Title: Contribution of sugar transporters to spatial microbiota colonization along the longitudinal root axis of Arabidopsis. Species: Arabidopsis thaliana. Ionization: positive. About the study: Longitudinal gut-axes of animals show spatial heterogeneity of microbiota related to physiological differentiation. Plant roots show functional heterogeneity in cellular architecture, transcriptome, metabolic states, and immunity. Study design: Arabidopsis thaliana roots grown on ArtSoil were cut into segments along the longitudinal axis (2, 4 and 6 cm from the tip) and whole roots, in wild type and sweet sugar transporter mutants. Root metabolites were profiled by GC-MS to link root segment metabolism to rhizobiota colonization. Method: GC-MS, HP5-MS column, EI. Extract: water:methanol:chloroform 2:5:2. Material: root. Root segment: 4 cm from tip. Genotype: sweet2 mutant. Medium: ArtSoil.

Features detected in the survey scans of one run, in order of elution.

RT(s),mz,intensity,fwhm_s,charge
795,87.9,1.3e3,2,-
795,215.0,1.1e3,2,-
796,333.1,5.6e3,2,-
796,306.1,5.0e3,2,-
796,175.0,4.1e3,2,1
796,102.0,2.8e3,2,-
796,177.0,2.7e3,2,1
796,113.0,2.3e3,2,-
796,150.0,2.2e3,3,-
796,395.2,2.0e3,2,1
796,161.0,2.0e3,2,-
796,231.0,1.8e3,2,-
796,170.0,1.4e3,2,-
796,160.0,1.2e3,4,-
796,151.0,1.2e3,3,-
796,407.1,1.2e3,2,1
796,271.1,1.1e3,2,-
796,201.0,1.1e3,2,-
796,344.1,1.0e3,1,-
796,101.0,6.4e3,2,-
796,291.1,3.7e3,2,-
796,154.0,1.8e3,3,-
796,142.0,1.3e3,3,-
796,185.0,1.1e3,2,-
796,128.0,8.7e3,2,-
796,100.0,2.2e3,3,-
796,171.1,5.4e3,2,-
796,146.1,4.7e3,2,-
796,172.0,1.7e3,3,-
796,99.0,1.0e3,4,-
797,174.0,2.7e3,2,-
798,257.1,1.6e3,2,-
801,217.1,2.8e3,2,-
802,271.2,2.4e3,2,1
803,295.0,1.3e3,2,-
805,229.0,1.6e3,2,-
805,394.1,1.2e3,2,1
805,189.0,1.1e3,3,-
805,205.1,4.6e3,2,1
805,217.0,3.1e3,3,-
805,228.0,1.5e3,2,-
805,66.9,1.2e3,3,-
805,145.0,1.1e3,2,-
805,103.0,5.5e3,3,-
805,89.0,1.3e3,8,-
806,161.0,4.7e3,2,1
806,101.0,3.5e3,2,-
806,87.0,2.4e3,3,-
806,88.0,1.7e3,2,-
806,345.0,1.3e3,2,-
809,159.0,1.2e3,3,1
809,259.1,4.8e3,2,1
809,231.1,2.9e3,2,-
809,349.2,3.9e3,2,1
809,187.0,1.1e3,3,-
810,171.0,3.3e3,2,-
810,243.1,3.2e3,2,-
810,186.0,1.6e3,2,-
811,277.1,1.5e3,2,-
811,334.1,4.1e3,2,-
811,294.0,1.9e3,2,1
811,430.2,1.3e3,2,1
811,103.0,9.0e3,3,1
811,307.1,4.8e3,2,-
811,189.0,3.8e3,2,-
811,293.1,3.2e3,2,-
811,305.1,2.2e3,2,-
811,308.1,1.8e3,2,-
811,306.0,1.3e3,2,-
811,117.0,5.3e3,3,-
811,394.2,4.6e3,2,1
811,319.1,4.4e3,2,1
811,335.1,1.9e3,2,1
811,393.1,1.8e3,2,-
811,511.2,1.4e3,2,1
811,192.0,1.3e3,2,-
811,206.0,3.6e3,2,-
811,266.0,1.1e3,2,-
811,322.0,1.1e3,2,1
812,315.1,3.7e3,2,1
812,211.0,2.6e3,2,-
812,370.1,2.5e3,2,1
812,387.1,1.6e3,2,1
812,341.0,1.6e3,2,1
812,240.9,1.5e3,1,-
812,256.0,1.4e3,2,-
812,328.1,1.3e3,2,-
812,373.0,1.1e3,2,1
812,445.1,2.8e3,1,1
813,98.0,1.9e3,2,-
813,202.0,1.5e3,2,-
814,100.0,9.1e3,2,-
814,114.0,8.9e3,2,-
814,230.1,7.4e3,2,-
814,115.0,7.1e3,2,-
814,116.0,6.9e3,2,-
814,142.0,6.8e3,1,-
814,130.0,6.0e3,2,-
814,132.0,6.0e3,2,-
814,72.1,5.5e3,2,-
814,188.1,5.2e3,2,-
814,101.0,5.2e3,4,-
814,146.1,4.9e3,2,-
814,83.1,4.5e3,2,-
814,216.1,3.9e3,1,-
814,140.0,3.9e3,2,-
814,113.0,3.6e3,2,-
814,272.1,3.5e3,1,-
814,173.1,3.2e3,2,-
814,302.1,2.9e3,2,-
814,112.0,2.9e3,2,-
814,172.0,2.7e3,2,-
814,102.0,2.1e3,2,-
814,70.0,1.7e3,3,-
814,153.0,1.6e3,2,-
814,183.0,1.5e3,2,-
814,141.0,1.4e3,3,-
814,118.0,1.4e3,3,-
814,214.0,1.2e3,2,-
814,90.0,1.2e3,2,-
814,129.0,8.8e3,2,-
814,204.1,8.5e3,2,-
814,301.1,8.1e3,2,-
814,273.1,5.8e3,2,1
814,362.2,5.5e3,2,1
814,228.1,5.1e3,2,-
814,344.1,4.9e3,2,-
814,84.0,4.4e3,2,-
814,154.1,4.2e3,2,-
814,258.0,3.9e3,2,-
814,291.1,3.8e3,2,-
814,231.0,3.4e3,2,-
814,244.1,3.4e3,2,-
814,134.0,2.9e3,3,-
814,221.0,2.9e3,2,-
814,144.0,2.8e3,2,-
814,61.0,2.2e3,3,-
814,86.0,2.1e3,2,-
814,150.0,1.9e3,4,-
814,213.0,1.7e3,2,-
814,166.9,1.7e3,2,-
814,174.0,1.6e3,2,-
814,99.0,1.6e3,3,-
814,89.0,1.4e3,6,-
814,303.1,1.4e3,2,-
814,190.0,1.4e3,2,-
814,329.0,1.3e3,2,-
814,200.0,1.3e3,2,-
814,171.0,1.3e3,3,-
814,135.0,2.1e3,2,-
814,259.0,1.7e3,2,-
814,119.0,1.7e3,4,-
814,212.0,1.1e3,2,-
814,345.1,2.7e3,2,-
814,163.0,1.9e3,2,-
814,185.0,1.5e3,2,-
814,215.0,1.4e3,2,-
814,243.1,3.6e3,2,-
814,143.0,2.9e3,2,-
814,317.1,1.3e3,2,-
814,170.0,1.1e3,2,-
815,169.0,3.4e3,2,-
815,318.1,1.8e3,2,-
815,255.0,1.8e3,3,-
815,66.9,1.3e3,18,-
815,177.0,1.2e3,2,-
815,271.1,1.1e3,3,-
815,331.1,3.7e3,2,1
815,346.1,2.0e3,3,-
815,253.0,7.6e3,2,1
815,309.1,1.3e3,2,1
817,293.1,1.9e3,2,-
817,333.1,1.8e3,2,1
817,292.1,7.6e3,2,-
817,294.0,1.4e3,2,-
817,246.0,1.0e3,2,-
818,277.1,1.1e3,2,-
818,204.0,3.1e3,5,-
818,186.0,1.2e3,2,-
818,171.0,1.1e3,3,-
818,247.1,3.9e3,2,1
818,161.0,1.2e3,2,-
820,332.0,1.2e3,2,-
821,317.1,5.7e3,2,1
821,251.1,5.3e3,2,1
821,201.1,3.2e3,2,-
821,139.9,2.5e3,2,-
821,104.0,2.4e3,2,-
821,152.0,1.9e3,2,-
821,135.0,1.8e3,2,-
821,193.0,1.4e3,2,-
821,221.1,7.4e3,2,1
821,310.1,1.9e3,2,1
821,107.0,1.2e3,3,-
821,178.0,1.2e3,1,-
821,151.0,1.1e3,2,-
821,103.0,6.8e3,3,-
821,97.0,1.6e3,5,-
821,281.0,1.0e3,29,-
822,188.0,1.7e3,2,-
822,305.0,1.2e3,2,-
822,257.1,2.3e3,3,-
822,189.0,1.7e3,3,-
822,333.1,1.5e3,2,1
822,292.1,5.3e3,2,1
822,307.0,1.4e3,2,1
824,174.0,1.1e3,2,-
825,276.0,1.1e3,2,-
825,305.1,1.1e3,2,-
825,307.1,1.0e3,2,-
827,204.0,2.5e3,2,-
828,257.0,1.4e3,2,-
830,116.0,1.4e3,3,-
830,101.0,1.4e3,4,-
830,307.0,1.1e3,2,1
831,244.1,4.6e3,2,1
831,128.0,4.4e3,2,-
831,258.1,2.5e3,2,1
831,172.0,2.3e3,2,-
831,218.0,1.4e3,2,-
831,154.0,1.3e3,2,-
831,334.2,7.3e3,2,1
831,276.0,2.9e3,2,-
831,303.0,1.6e3,3,-
831,156.0,1.3e3,2,-
831,392.2,5.5e3,4,1
831,89.0,1.9e3,5,-
831,302.1,4.1e3,3,-
832,189.0,1.7e3,3,-
832,255.0,1.1e3,3,-
833,281.0,1.5e3,4,-
833,341.0,1.7e3,2,1
833,355.0,2.0e3,2,1
833,430.0,1.4e3,2,-
834,429.1,2.9e3,2,-
834,221.0,2.2e3,3,-
835,224.1,1.2e3,2,-
835,118.0,2.4e3,2,-
835,209.0,1.2e3,3,-
835,243.0,1.2e3,2,-
835,143.0,2.2e3,2,-
835,218.0,1.6e3,2,-
835,227.0,1.4e3,2,-
835,270.1,5.1e3,1,1
835,305.1,4.8e3,1,1
835,230.1,3.2e3,1,-
835,255.0,2.6e3,1,1
835,360.1,2.3e3,1,1
835,204.0,2.0e3,2,-
835,357.0,2.0e3,2,1
835,102.0,1.9e3,2,-
835,345.0,1.6e3,1,-
835,203.0,1.2e3,2,-
836,246.1,6.0e3,2,1
836,217.1,6.0e3,2,-
836,130.0,3.4e3,2,-
836,299.0,2.1e3,2,1
836,231.0,1.2e3,2,-
836,257.0,1.1e3,2,-
836,315.0,1.1e3,2,-
836,317.0,1.0e3,1,-
836,318.1,1.7e3,2,-
837,140.0,1.3e3,2,-
837,392.1,1.2e3,2,-
837,370.1,1.0e3,1,1
837,193.0,1.7e3,2,-
838,343.0,1.7e3,2,1
838,192.0,1.3e3,2,-
838,191.0,5.4e3,2,-
838,142.0,1.6e3,3,-
840,157.0,1.7e3,3,-
840,292.1,1.6e3,2,-
840,219.0,1.4e3,3,-
840,333.0,2.5e3,2,-
840,72.0,2.1e3,3,-
840,392.1,1.5e3,1,-
840,99.0,1.3e3,2,-
840,190.0,1.2e3,2,-
840,141.0,1.1e3,2,-
840,151.0,1.1e3,3,-
841,183.0,5.8e3,2,1
841,129.0,4.5e3,2,-
841,231.0,3.4e3,2,1
841,67.0,2.8e3,2,-
841,115.0,2.5e3,2,-
841,143.0,2.3e3,2,-
841,319.1,1.7e3,2,-
841,189.0,1.4e3,5,-
841,215.0,1.4e3,1,-
841,163.0,1.2e3,2,-
841,245.0,1.2e3,2,-
841,144.9,1.1e3,3,-
841,211.0,8.0e3,2,1
841,133.0,6.9e3,2,-
841,465.2,6.7e3,2,1
841,257.0,5.8e3,2,1
841,305.1,5.0e3,2,-
841,221.1,4.2e3,3,1
841,285.0,2.3e3,2,1
841,303.0,2.3e3,2,-
841,185.0,2.2e3,2,1
841,229.1,2.0e3,2,-
841,306.1,2.0e3,2,-
841,119.0,1.7e3,3,-
841,301.1,1.6e3,2,-
841,307.0,1.2e3,2,1
844,242.1,1.3e3,2,-
845,83.0,1.1e3,4,-
845,160.1,4.1e3,2,-
845,346.2,1.4e3,2,-
845,132.0,6.3e3,2,-
845,129.0,5.1e3,2,-
845,145.0,3.4e3,2,-
845,130.0,2.3e3,3,-
845,146.1,2.2e3,2,-
845,116.0,1.6e3,3,-
845,95.0,1.2e3,3,-
845,201.0,1.6e3,2,-
845,257.1,1.3e3,2,-
845,98.0,1.3e3,3,-
846,191.0,2.4e3,4,-
846,217.1,6.0e3,2,-
846,204.0,1.7e3,3,-
846,119.0,2.9e3,3,1
846,218.0,2.0e3,3,-
846,96.0,1.6e3,4,-
846,178.0,1.5e3,3,-
846,175.1,1.2e3,1,-
846,118.1,8.9e3,3,-
846,224.1,7.8e3,2,1
847,209.1,7.9e3,2,1
847,193.0,1.8e3,3,-
847,189.0,1.4e3,3,-
847,194.0,2.6e3,2,-
847,179.0,2.1e3,3,-
847,86.9,1.4e3,18,-
847,192.0,1.2e3,3,-
847,219.0,1.4e3,3,-
847,110.0,1.3e3,2,-
847,292.1,3.2e3,2,1
847,305.1,1.2e3,2,-
847,333.1,2.9e3,2,1
852,146.0,1.7e3,2,-
853,160.0,1.2e3,2,-
856,146.1,2.2e3,2,-
857,191.0,2.8e3,4,-
857,129.0,6.8e3,3,-
857,103.0,4.8e3,6,-
857,204.0,2.2e3,3,-
857,116.0,1.9e3,4,-
857,142.0,1.4e3,2,-
857,244.0,1.4e3,4,-
857,163.0,1.1e3,3,-
857,188.0,1.1e3,3,-
857,215.0,1.0e3,2,-
857,133.0,8.2e3,2,-
857,117.0,5.3e3,3,1
857,217.1,4.4e3,6,-
857,89.0,3.6e3,2,-
857,231.1,2.9e3,2,-
857,143.0,2.5e3,3,-
857,101.0,2.5e3,2,-
857,189.0,1.9e3,3,-
857,218.0,1.8e3,3,-
857,176.0,1.5e3,2,-
857,156.0,1.3e3,2,-
857,205.0,2.3e3,6,-
857,214.0,1.2e3,2,-
857,230.0,1.2e3,2,-
857,258.1,1.2e3,2,-
857,199.9,1.1e3,2,-
858,172.0,1.7e3,3,-
859,275.0,1.4e3,1,-
861,257.0,1.1e3,6,-
862,146.0,1.9e3,3,-
862,264.1,5.0e3,2,1
862,279.1,1.4e3,2,-
863,221.1,7.1e3,2,-
863,281.0,3.4e3,2,1
863,242.0,3.0e3,2,-
863,222.0,1.9e3,2,-
863,243.0,1.8e3,4,-
863,159.0,1.3e3,2,-
863,355.0,1.1e3,2,1
863,295.0,2.5e3,2,1
863,219.0,1.8e3,2,-
863,271.0,1.4e3,2,1
863,369.1,1.3e3,2,-
863,83.0,1.2e3,3,-
864,335.1,2.8e3,2,1
865,204.0,2.5e3,2,-
866,327.0,1.5e3,2,1
867,228.1,4.1e3,2,1
867,213.0,1.8e3,2,-
870,157.0,4.1e3,3,-
870,316.1,2.8e3,2,-
870,245.0,1.8e3,3,-
872,118.0,1.4e3,2,-
872,288.1,1.4e3,3,-
872,216.1,2.3e3,2,-
